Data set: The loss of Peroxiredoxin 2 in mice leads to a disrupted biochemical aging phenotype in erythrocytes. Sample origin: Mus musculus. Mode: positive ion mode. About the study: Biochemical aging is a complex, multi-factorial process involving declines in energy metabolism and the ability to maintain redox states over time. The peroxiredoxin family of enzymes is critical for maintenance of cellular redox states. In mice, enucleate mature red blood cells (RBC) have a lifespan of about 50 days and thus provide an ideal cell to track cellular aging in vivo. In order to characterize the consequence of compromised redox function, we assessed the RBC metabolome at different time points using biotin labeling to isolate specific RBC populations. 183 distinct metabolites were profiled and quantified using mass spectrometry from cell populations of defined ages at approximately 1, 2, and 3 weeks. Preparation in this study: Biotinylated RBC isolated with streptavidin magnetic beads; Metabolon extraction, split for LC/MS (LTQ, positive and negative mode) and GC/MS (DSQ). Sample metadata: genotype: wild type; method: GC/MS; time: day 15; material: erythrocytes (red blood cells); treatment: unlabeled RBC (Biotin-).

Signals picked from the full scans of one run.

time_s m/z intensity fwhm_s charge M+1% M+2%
968 401.1 6.4e4 2 - - -
968 72.3 1.9e5 3 - - -
969 132.8 1.8e5 2 - - -
969 269.2 6.2e4 2 - - -
969 325.1 1.7e5 8 - - -
969 132.3 8.9e4 1 - - -
969 190.7 1.3e5 4 - - -
969 266.7 8.3e4 2 - - -
969 204.2 1.1e5 4 - - -
969 177.0 1.0e5 10 - - -
969 131.1 8.3e4 3 - - -
969 179.0 7.2e4 2 - - -
970 251.0 6.9e4 3 - - -
970 280.4 2.3e5 1 - - -
970 149.1 8.3e4 5 - - -
970 71.7 7.2e4 1 - - -
970 210.1 8.5e4 6 - - -
971 399.0 9.5e4 1 - - -
971 145.4 7.5e4 3 - - -
971 431.1 6.6e4 2 - - -
971 57.3 6.1e4 1 - - -
971 190.5 1.1e5 1 - - -
971 356.4 6.1e4 1 - - -
972 355.2 1.5e5 2 - - -
972 326.0 9.8e4 3 - - -
972 249.1 8.0e4 5 - - -
972 134.0 6.9e4 2 - - -
972 77.1 8.2e4 2 - - -
972 414.9 8.2e4 2 - - -
972 59.0 7.8e4 2 - - -
972 279.0 7.4e4 4 - - -
972 163.2 6.2e4 2 - - -
973 132.7 1.5e5 1 - - -
973 203.8 6.9e4 1 - - -
973 78.0 6.8e4 1 - - -
973 328.1 6.8e4 2 - - -
974 356.2 9.8e4 3 - - -
974 95.3 7.1e4 1 - - -
974 284.1 5.8e4 1 - - -
974 117.1 1.1e5 1 - - -
